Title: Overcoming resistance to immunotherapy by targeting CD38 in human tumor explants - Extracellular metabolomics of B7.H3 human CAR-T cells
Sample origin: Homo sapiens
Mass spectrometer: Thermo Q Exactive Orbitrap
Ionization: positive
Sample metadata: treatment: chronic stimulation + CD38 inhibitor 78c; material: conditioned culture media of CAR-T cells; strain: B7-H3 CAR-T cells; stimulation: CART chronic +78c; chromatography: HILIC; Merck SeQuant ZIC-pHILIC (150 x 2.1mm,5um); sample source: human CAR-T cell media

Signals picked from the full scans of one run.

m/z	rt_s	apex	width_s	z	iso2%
212.095	410	1.8e7	62	-	-
104.071	412	2.7e7	6	-	-
148.097	414	1.8e7	15	1	-
194.103	414	1.3e7	17	1	-
104.071	415	3.4e7	9	1	1
176.092	415	5.0e6	19	1	-
170.093	416	1.8e7	5	-	-
130.087	418	1.2e7	13	1	-
335.106	419	8.0e6	14	1	4
124.087	421	8.6e6	7	-	-
186.088	422	6.6e6	9	1	-
72.081	423	1.7e7	7	-	-
280.139	424	4.1e7	9	1	2
88.076	424	5.1e6	6	-	-
262.129	425	2.0e7	9	1	-
124.100	425	1.0e7	6	-	-
230.114	429	5.7e7	6	1	-
124.087	429	3.4e7	6	1	-
130.050	429	2.2e7	7	1	-
228.098	429	9.7e6	7	1	-
256.093	429	6.9e6	8	1	-
229.119	429	6.1e6	7	1	92
127.050	429	5.9e6	7	-	-
261.145	429	5.7e6	7	1	9
190.108	429	4.3e6	7	1	-
170.093	430	2.8e8	10	1	-
72.081	430	7.5e7	6	1	-
139.050	430	4.1e6	8	-	-
182.049	431	4.3e6	8	-	-
118.086	432	6.1e8	10	1	-
72.081	432	9.1e7	6	1	-
124.100	432	2.5e7	9	-	-
157.061	432	6.4e6	8	1	-
77.091	433	5.5e6	10	-	-
217.082	434	1.1e7	10	1	-
278.124	436	1.0e8	10	1	1
260.113	436	3.0e7	10	1	-
120.066	437	9.2e7	14	1	1
102.055	438	7.8e6	10	1	-
116.065	439	4.5e6	7	1	-
116.066	440	1.4e7	5	1	-
116.071	442	1.7e9	16	1	-
117.074	442	1.1e8	16	1	-
122.085	442	8.3e7	16	-	-
70.065	442	4.0e7	16	1	-
158.093	442	1.7e7	14	1	-
203.139	444	6.5e6	13	1	-
116.066	445	1.3e7	15	-	-
116.076	445	4.2e6	16	1	59
116.104	446	3.8e6	15	-	-
116.075	447	1.2e7	17	1	-
165.055	449	1.9e7	3	-	-
147.044	449	4.2e6	3	-	-
189.124	450	6.8e6	12	1	-
247.093	452	1.1e7	14	1	-
122.081	453	1.9e7	6	-	-
145.100	453	5.5e6	5	-	-
118.065	455	6.7e6	6	-	-
122.081	456	2.2e7	6	1	-
118.086	456	1.9e7	17	-	-
245.066	456	4.8e6	20	-	-
182.081	457	4.7e8	13	1	1
136.076	457	1.3e8	13	1	-
165.055	457	1.1e8	13	1	1
123.044	457	5.1e7	13	1	-
256.093	457	4.7e7	18	1	1
192.109	457	3.7e7	14	-	-
119.049	457	2.8e7	13	1	-
147.044	457	2.6e7	13	1	-
575.131	457	2.5e7	20	1	-
263.076	457	1.4e7	22	1	-
229.155	457	1.3e7	16	1	-
145.100	457	8.2e6	8	-	-
174.085	457	7.7e6	13	-	-
212.103	457	3.9e6	16	-	-
170.093	459	9.9e7	17	1	1
121.065	459	4.0e6	14	-	-
83.060	461	3.8e6	9	-	-
128.071	462	4.7e6	14	1	55
146.081	463	3.0e7	13	1	-
189.087	464	7.1e6	12	1	-
326.124	465	9.1e6	24	-	-
345.138	468	6.0e6	23	-	-
104.071	469	4.7e6	7	-	-
162.113	471	4.6e8	13	1	1
344.134	471	3.7e7	24	-	-
148.043	471	5.5e6	12	1	6
118.086	472	1.4e7	16	-	-
219.098	472	5.3e6	15	1	-
146.118	474	3.2e7	13	1	-
263.124	474	3.2e7	14	1	2
160.134	474	1.0e7	14	1	4
233.113	474	6.8e6	14	1	-
144.102	475	2.0e7	13	1	-
134.081	475	3.7e6	15	1	-
217.082	478	7.4e6	26	1	-
234.077	479	4.0e6	23	1	-
391.102	480	2.7e7	13	1	3
203.053	480	8.3e6	13	1	-
390.106	480	6.6e6	13	-	-
